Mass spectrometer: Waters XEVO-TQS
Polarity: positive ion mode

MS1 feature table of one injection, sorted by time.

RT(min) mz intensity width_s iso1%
0.50 184.731 2.2e6 9 -
0.50 60.497 1.9e6 8 -
0.52 131.030 2.9e6 16 -
0.52 182.939 2.8e6 40 -
0.52 61.201 2.6e6 21 -
0.52 60.753 2.3e6 19 -
0.52 161.945 2.2e6 8 -
0.53 112.789 3.1e6 11 -
0.53 279.266 2.6e6 7 -
0.53 166.425 2.6e6 10 -
0.53 256.929 2.6e6 15 -
0.53 55.696 2.4e6 4 -
0.53 161.753 2.3e6 6 -
0.53 132.183 2.3e6 16 -
0.53 156.185 2.2e6 9 -
0.53 165.593 2.1e6 10 -
0.55 140.631 3.5e6 38 -
0.55 177.370 2.9e6 10 -
0.55 157.273 2.7e6 8 -
0.55 115.029 2.5e6 12 -
0.55 133.143 2.2e6 5 -
0.57 156.441 2.9e6 7 -
0.57 144.728 2.9e6 18 -
0.57 132.759 2.8e6 6 -
0.57 132.119 2.4e6 8 -
0.57 138.647 2.0e6 15 -
0.58 60.689 3.4e6 26 -
0.58 85.203 3.0e6 19 -
0.58 96.852 2.9e6 26 -
0.58 132.247 2.9e6 7 -
0.58 182.619 2.8e6 20 -
0.58 166.169 2.6e6 12 -
0.58 165.721 2.3e6 11 -
0.60 142.487 3.4e6 23 -
0.60 256.545 3.3e6 14 -
0.60 130.838 2.7e6 7 -
0.60 175.130 2.6e6 14 -
0.60 160.409 2.4e6 8 -
0.60 133.719 2.2e6 8 -
0.60 199.324 2.2e6 5 -
